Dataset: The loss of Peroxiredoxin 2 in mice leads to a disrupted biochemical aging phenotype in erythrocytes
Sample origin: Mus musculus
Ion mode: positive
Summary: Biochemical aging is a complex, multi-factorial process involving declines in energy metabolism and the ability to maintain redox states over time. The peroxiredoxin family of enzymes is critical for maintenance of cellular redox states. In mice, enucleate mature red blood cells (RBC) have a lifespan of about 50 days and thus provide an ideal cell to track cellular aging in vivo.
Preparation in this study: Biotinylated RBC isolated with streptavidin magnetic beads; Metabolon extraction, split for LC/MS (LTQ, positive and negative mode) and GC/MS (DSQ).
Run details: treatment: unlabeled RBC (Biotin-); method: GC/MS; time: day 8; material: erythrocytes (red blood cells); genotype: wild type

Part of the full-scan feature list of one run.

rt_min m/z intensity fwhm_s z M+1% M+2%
5.22 192.1 3.1e5 2 - - -
5.22 100.1 1.4e5 1 - - -
5.22 120.1 9.3e4 6 - - -
5.22 193.2 9.3e4 2 - - -
5.22 68.8 8.6e4 2 - - -
5.22 131.0 6.4e4 2 - - -
5.22 76.1 1.8e5 1 - - -
5.22 58.1 1.1e5 2 - - -
5.22 241.2 6.5e4 1 - - -
5.22 84.1 6.4e4 3 - - -
5.23 59.2 8.5e4 3 - - -
5.23 66.1 7.7e4 5 - - -
5.24 117.0 1.4e5 2 - - -
5.24 52.1 6.2e4 1 - - -
5.25 191.2 2.0e5 1 - - -
5.25 145.6 7.0e4 2 - - -
5.25 71.5 6.7e4 2 - - -
5.28 221.1 7.2e4 1 - - -
5.28 71.1 7.1e4 2 - - -
5.28 130.9 8.4e4 2 - - -
5.29 170.2 7.9e4 1 - - -
5.31 280.7 1.6e5 2 - - -
5.31 191.1 1.5e5 1 - - -
5.32 72.3 2.9e5 2 - - -
5.32 149.1 2.8e5 1 - - -
5.32 146.2 2.1e5 1 - - -
5.32 216.1 2.0e5 1 - - -
5.32 133.1 1.6e5 2 - - -
5.32 59.0 1.5e5 2 - - -
5.32 115.1 1.2e5 1 - - -
5.32 84.2 9.8e4 3 - - -
5.32 63.1 9.6e4 1 - - -
5.32 189.2 9.4e4 2 - - -
5.32 58.1 8.9e4 2 - - -
5.32 145.3 8.9e4 2 - - -
5.32 116.1 8.3e4 2 - - -
5.32 117.1 8.2e4 2 - - -
5.32 217.2 7.4e4 2 - - -
5.32 86.5 6.9e4 2 - - -
5.32 231.0 6.9e4 1 1 27 -
5.32 105.0 3.0e5 1 - - -
5.32 78.1 2.7e5 1 - - -
5.32 57.1 1.8e5 1 - - -
5.32 69.0 1.7e5 4 - - -
5.32 79.1 1.5e5 1 - - -
5.32 89.1 1.4e5 1 - - -
5.32 103.0 1.4e5 1 - - -
5.32 51.2 1.2e5 1 - - -
5.32 119.2 1.1e5 2 - - -
5.32 114.1 1.1e5 1 - - -
5.32 56.1 9.1e4 2 - - -
5.32 104.0 8.1e4 1 - - -
5.32 66.0 7.9e4 3 - - -
5.32 52.1 7.7e4 1 - - -
5.32 106.0 7.1e4 1 - - -
5.32 70.0 7.1e4 3 - - -
5.33 64.1 6.2e4 2 - - -
5.33 96.1 7.8e4 3 - - -
5.33 83.8 6.3e4 3 - - -
5.34 206.7 1.7e5 2 - - -
5.35 192.9 6.2e4 2 - - -
5.37 144.2 2.5e5 1 1 18 -
5.37 146.2 1.6e5 2 - - -
5.37 202.2 1.0e5 1 1 18 -
5.38 143.2 7.5e4 2 - - -
5.38 205.9 6.9e4 4 - - -
5.39 211.1 8.9e4 1 - - -
5.40 281.1 1.3e5 1 - - -
5.40 120.0 8.1e4 10 - - -
5.40 132.3 7.2e4 2 - - -
5.40 267.1 6.9e4 2 - - -
5.41 72.2 2.7e5 4 - - -
5.41 117.1 8.2e4 2 - - -
5.41 170.1 6.7e4 4 - - -
5.42 146.2 3.1e5 2 - - -
5.42 261.2 2.6e5 2 1 25 22
5.42 171.1 2.0e5 1 - - -
5.42 149.1 1.8e5 1 - - -
5.42 191.0 1.8e5 2 - - -
5.42 245.4 1.5e5 1 - - -
5.42 226.2 1.5e5 1 - - -
5.42 276.3 1.4e5 1 1 17 12
5.42 244.9 1.2e5 1 - - -
5.42 205.4 1.0e5 2 - - -
5.42 150.2 9.9e4 2 - - -
5.42 173.1 9.3e4 1 - - -
5.42 340.2 8.8e4 1 - - -
5.42 145.3 8.1e4 2 - - -
5.42 118.9 7.9e4 1 - - -
5.42 172.1 7.4e4 2 - - -
5.42 227.1 7.1e4 1 - - -
5.42 174.1 6.4e4 2 - - -
5.42 151.1 3.1e5 1 1 18 -
5.42 145.8 2.1e5 2 - - -
5.42 133.0 1.9e5 1 - - -
5.42 130.0 1.8e5 1 - - -
5.42 192.2 1.7e5 3 - - -
5.42 168.1 1.7e5 1 1 17 -
5.42 100.0 1.6e5 1 - - -
5.42 209.2 1.5e5 1 - - -
5.42 131.0 1.4e5 1 - - -
5.42 193.1 1.3e5 2 - - -
5.42 189.1 1.2e5 2 - - -
5.42 252.1 1.0e5 1 - - -
5.42 204.2 7.8e4 1 - - -
5.42 190.2 7.8e4 2 - - -
5.42 219.4 6.9e4 1 - - -
5.42 251.0 6.8e4 1 - - -
5.42 154.8 6.7e4 2 - - -
5.42 131.9 6.5e4 2 - - -
5.42 159.2 1.4e5 1 - - -
5.42 59.1 1.1e5 2 - - -
5.42 206.2 9.9e4 2 - - -
5.42 129.0 6.6e4 2 - - -
5.42 144.2 6.3e4 1 - - -
5.42 233.1 6.3e4 2 - - -
5.42 155.1 6.2e4 2 - - -
5.44 125.3 2.1e5 3 - - -
5.44 78.0 8.3e4 1 - - -
5.45 69.1 1.6e5 5 - - -
5.45 55.1 1.5e5 3 - - -
5.45 112.1 1.5e5 2 - - -
5.45 58.2 1.2e5 2 - - -
5.45 67.2 7.2e4 2 - - -
5.45 83.3 6.2e4 2 - - -
5.46 98.1 1.9e5 2 - - -
5.46 96.2 7.9e4 4 - - -
5.46 57.2 7.5e4 3 - - -
5.46 87.1 7.0e4 2 - - -
5.46 149.1 6.4e4 1 - - -
5.47 206.6 1.7e5 4 - - -
5.47 76.7 2.2e5 1 - - -
5.48 211.2 7.8e4 2 1 24 29
5.50 206.1 6.5e4 2 - - -
5.52 144.1 8.2e4 1 - - -
5.52 189.0 6.6e4 2 - - -
5.52 146.0 1.0e5 4 - - -
5.52 267.2 6.7e4 3 - - -
5.53 102.1 2.2e5 1 - - -
5.53 176.2 1.0e5 1 - - -
5.55 393.2 1.3e5 1 1 24 -
5.55 211.2 6.7e4 2 - - -
5.55 392.2 1.1e5 3 - - -
5.55 96.0 7.9e4 5 - - -
5.56 205.1 2.0e5 2 - - -
5.56 190.2 1.0e5 2 - - -
5.56 66.1 9.8e4 4 - - -
5.56 120.2 7.7e4 2 - - -
5.56 174.2 6.9e4 1 - - -
5.56 188.2 3.0e5 2 - - -
5.56 224.1 2.7e5 1 - - -
5.56 100.1 2.2e5 1 - - -
5.56 208.1 2.1e5 4 - - -
5.56 249.1 2.0e5 1 - - -
5.56 189.1 1.9e5 1 - - -
5.56 76.1 1.8e5 2 - - -
5.56 206.2 1.7e5 2 - - -
5.56 132.9 1.7e5 2 1 17 -
5.56 205.4 1.7e5 2 - - -
5.56 71.3 1.6e5 1 - - -
5.56 168.0 1.6e5 1 - - -
5.56 191.0 1.6e5 2 - - -
5.56 336.2 1.6e5 1 - - -
5.56 59.1 1.4e5 2 - - -
5.56 172.1 1.3e5 1 - - -
5.56 250.2 1.1e5 1 - - -
5.56 252.2 9.9e4 1 - - -
5.56 151.0 7.8e4 1 - - -
5.56 193.1 7.6e4 5 - - -
5.56 131.1 7.5e4 1 - - -
5.56 170.1 6.3e4 4 - - -
5.56 101.1 6.2e4 1 - - -
5.57 146.3 1.8e5 2 - - -
5.57 216.1 1.4e5 1 - - -
5.57 247.3 8.5e4 2 - - -
5.57 145.4 8.1e4 2 - - -
5.57 57.1 6.4e4 2 - - -
5.57 209.1 1.2e5 5 - - -
5.62 198.2 2.1e5 2 1 22 -
5.62 187.5 7.4e4 1 - - -
5.62 99.6 6.7e4 1 - - -
5.63 243.1 2.8e5 1 1 23 -
5.63 145.2 1.5e5 2 - - -
5.63 58.2 1.3e5 2 - - -
5.63 157.8 1.1e5 1 - - -
5.63 132.0 1.1e5 2 - - -
5.63 267.0 8.4e4 2 - - -
5.63 133.0 2.9e5 1 - - -
5.63 191.2 2.7e5 2 - - -
5.63 131.0 2.6e5 2 - - -
5.63 152.1 2.2e5 1 - - -
5.63 221.2 2.2e5 2 1 20 -
5.63 266.1 2.1e5 1 - - -
5.63 177.1 2.0e5 2 - - -
5.63 59.1 1.9e5 1 1 11 27
5.63 117.0 1.5e5 1 - - -
5.63 132.4 1.5e5 2 - - -
5.63 130.2 1.4e5 1 - - -
5.63 168.1 1.3e5 1 - - -
5.63 135.1 1.1e5 1 - - -
5.63 180.1 1.1e5 1 - - -
5.63 178.1 1.0e5 1 - - -
5.63 188.4 1.0e5 4 - - -
5.63 223.3 1.0e5 1 - - -
5.63 262.1 9.9e4 2 - - -
5.63 173.1 9.8e4 1 - - -
5.63 153.1 9.5e4 1 - - -
5.63 70.1 9.2e4 2 - - -
5.63 119.1 9.0e4 3 - - -
5.63 228.1 8.0e4 1 - - -
5.63 316.2 7.9e4 2 - - -
5.63 195.2 7.9e4 1 - - -
5.63 66.0 7.1e4 2 - - -
5.63 115.0 7.1e4 1 - - -
5.63 189.2 6.9e4 1 - - -
5.63 134.0 6.8e4 2 - - -
5.63 179.1 6.4e4 1 - - -
5.63 144.1 6.3e4 2 - - -
5.64 150.2 1.8e5 2 - - -
5.64 71.1 1.3e5 2 - - -
5.64 158.2 1.3e5 1 - - -
5.64 241.8 1.2e5 2 - - -
5.64 104.1 1.0e5 1 - - -
5.64 265.2 7.4e4 2 - - -
5.64 105.1 7.4e4 1 - - -
5.64 68.4 7.0e4 3 - - -
5.64 119.0 7.0e4 2 - - -
5.64 281.2 2.8e5 2 1 29 19
5.64 280.6 1.2e5 2 - - -
5.64 120.0 8.0e4 5 - - -
5.64 267.2 6.7e4 1 - - -
5.66 71.4 6.4e4 2 - - -
5.69 96.0 1.1e5 2 - - -
5.69 98.0 7.3e4 2 - - -
5.69 392.1 8.7e4 1 1 40 14
5.70 70.1 1.2e5 1 - - -
5.70 56.1 9.5e4 2 - - -
5.70 99.4 8.7e4 1 - - -
5.70 205.9 7.3e4 2 - - -
5.71 58.1 6.3e4 1 - - -
5.72 144.1 1.3e5 2 - - -
5.73 144.3 2.0e5 1 - - -
5.73 145.3 7.9e4 2 - - -
5.73 143.4 7.4e4 2 - - -
5.74 174.1 1.5e5 1 - - -
5.74 202.2 1.1e5 1 1 25 -
5.75 130.2 1.4e5 1 - - -
5.75 131.1 8.8e4 2 - - -
5.75 221.2 7.0e4 2 - - -
5.75 145.7 7.0e4 4 - - -
5.75 76.0 1.1e5 6 - - -
5.76 96.2 1.2e5 1 - - -
5.77 206.4 1.0e5 2 - - -
5.77 192.9 6.8e4 1 - - -
5.79 210.2 7.3e4 2 - - -
5.79 133.0 1.5e5 2 1 14 22
5.79 281.2 1.3e5 3 - - -
5.79 210.6 9.2e4 1 - - -
5.79 255.1 7.6e4 2 - - -
5.79 190.7 6.8e4 2 - - -
5.79 270.2 6.5e4 1 - - -
5.80 209.1 7.9e4 6 - - -
5.82 206.2 8.4e4 2 - - -
5.82 173.3 7.6e4 2 - - -
5.82 327.3 6.4e4 1 - - -
5.82 156.3 7.8e4 1 - - -
5.82 253.1 7.0e4 1 - - -
5.82 59.2 6.2e4 4 - - -
5.83 191.1 2.1e5 1 - - -
5.83 76.6 1.1e5 2 - - -
5.83 66.1 8.3e4 1 - - -
5.84 96.2 6.7e4 5 - - -
5.87 282.2 6.8e4 1 - - -
5.88 133.1 1.1e5 2 - - -
5.88 146.4 9.4e4 4 - - -
5.88 120.1 7.4e4 3 - - -
5.89 206.4 1.5e5 1 - - -
5.89 188.3 1.3e5 1 - - -
5.90 69.2 7.8e4 4 - - -
5.94 206.6 1.2e5 2 - - -
5.94 72.1 1.6e5 7 - - -
5.94 281.2 1.8e5 1 - - -
5.96 96.1 7.5e4 1 - - -
5.99 170.0 8.1e4 2 - - -
5.99 119.8 7.1e4 2 - - -
5.99 74.1 2.2e5 2 - - -
5.99 65.9 1.4e5 1 - - -
5.99 100.1 7.8e4 2 - - -
5.99 130.9 1.3e5 3 - - -
5.99 59.1 9.6e4 3 - - -
5.99 99.1 8.9e4 1 - - -
5.99 145.3 8.8e4 3 - - -
5.99 129.9 8.4e4 2 - - -
5.99 78.1 8.4e4 1 - - -
5.99 58.4 7.2e4 2 - - -
5.99 70.2 6.9e4 2 - - -
6.00 188.1 1.6e5 2 - - -
6.00 170.6 1.1e5 2 - - -
6.00 131.2 1.1e5 2 - - -
6.00 133.1 9.5e4 4 - - -
6.00 71.2 8.7e4 2 - - -
6.00 58.1 6.7e4 3 - - -
6.00 130.2 1.3e5 2 - - -
6.03 209.1 9.9e4 1 - - -
6.03 123.0 7.2e4 1 - - -
6.04 192.1 2.7e5 2 - - -
6.04 163.1 1.1e5 1 - - -
6.04 105.1 9.1e4 1 - - -
6.04 193.2 7.4e4 1 - - -
6.04 84.1 7.1e4 1 - - -
6.04 191.1 1.4e5 6 - - -
6.04 179.0 1.1e5 1 - - -
6.07 206.0 7.9e4 2 - - -
6.08 96.2 8.9e4 6 - - -
6.10 95.9 1.1e5 2 - - -
6.12 133.1 6.8e4 4 - - -
6.12 71.6 6.7e4 3 - - -
6.13 72.5 2.5e5 2 - - -
6.13 171.2 1.0e5 2 - - -
6.13 116.1 6.3e4 1 - - -
6.14 100.1 2.8e5 2 - - -
6.14 101.1 9.4e4 2 - - -
6.14 98.6 7.0e4 1 - - -
6.14 115.2 1.3e5 1 - - -
6.14 127.7 9.1e4 2 - - -
6.14 56.1 9.0e4 2 - - -
6.14 128.4 8.2e4 2 - - -
6.15 70.0 1.0e5 2 - - -
6.15 201.2 2.2e5 1 1 8 -
6.16 174.2 1.0e5 1 - - -
6.17 169.8 1.9e5 2 - - -
6.18 114.1 1.4e5 2 - - -
6.18 144.1 9.1e4 1 - - -
6.18 276.8 7.9e4 2 - - -
6.18 310.6 2.8e5 2 - - -
6.18 164.2 1.9e5 2 - - -
6.18 113.0 1.5e5 2 - - -
6.18 290.5 1.4e5 2 - - -
6.18 187.6 1.4e5 2 - - -
6.18 129.6 1.3e5 1 - - -
6.18 308.2 1.0e5 1 - - -
6.18 185.9 9.9e4 1 - - -
6.18 113.4 9.5e4 2 - - -
6.18 305.0 6.6e4 1 - - -
6.19 178.0 3.2e5 1 - - -
6.19 85.1 3.0e5 1 - - -
6.19 279.3 2.8e5 2 - - -
6.19 161.2 2.7e5 1 - - -
6.19 268.1 2.6e5 2 - - -
6.19 203.1 2.5e5 2 - - -
6.19 69.1 2.4e5 2 - - -
6.19 166.0 2.2e5 1 - - -
6.19 254.1 2.1e5 1 - - -
6.19 174.9 2.1e5 1 - - -
6.19 287.1 1.9e5 1 - - -
6.19 288.8 1.9e5 1 - - -
6.19 56.1 1.6e5 2 - - -
6.19 101.1 1.5e5 2 - - -
6.19 239.1 1.5e5 2 - - -
6.19 288.0 1.5e5 1 - - -
6.19 66.1 1.4e5 2 - - -
6.19 266.2 1.4e5 1 - - -
6.19 66.9 1.4e5 1 - - -
6.19 252.1 1.3e5 1 - - -
6.19 143.1 1.2e5 2 - - -
6.19 88.1 1.2e5 2 - - -
6.19 86.1 1.2e5 2 - - -
6.19 229.2 1.1e5 2 1 26 -
6.19 125.7 1.1e5 1 - - -
6.19 143.9 9.2e4 2 - - -
6.19 53.1 9.1e4 1 - - -
6.19 305.7 8.3e4 1 - - -
6.19 106.4 8.2e4 2 - - -
6.19 306.6 7.9e4 1 - - -
6.19 277.6 7.6e4 1 - - -
6.19 55.0 3.0e5 1 - - -
6.19 87.1 2.9e5 2 - - -
6.19 60.2 2.8e5 2 - - -
6.19 150.1 2.4e5 1 - - -
6.19 129.0 2.1e5 2 - - -
6.19 289.6 1.9e5 2 - - -
6.19 291.1 1.8e5 2 - - -
6.19 309.6 1.7e5 2 - - -
6.19 63.1 1.6e5 1 - - -
6.19 96.1 1.5e5 4 - - -
6.19 278.7 1.4e5 2 - - -
6.19 219.3 1.3e5 1 - - -
6.19 308.7 1.3e5 1 - - -
6.19 175.7 1.1e5 2 - - -
6.19 64.1 1.1e5 2 - - -
6.19 84.3 1.0e5 3 - - -
6.19 218.2 1.0e5 1 - - -
6.19 157.7 9.7e4 2 - - -
6.19 51.2 9.4e4 2 - - -
6.19 52.2 7.0e4 1 - - -
6.19 236.8 6.9e4 2 - - -
6.19 126.3 6.6e4 1 - - -
6.20 158.1 2.2e5 2 - - -
6.20 159.1 8.6e4 2 - - -
6.20 157.1 8.2e4 2 - - -
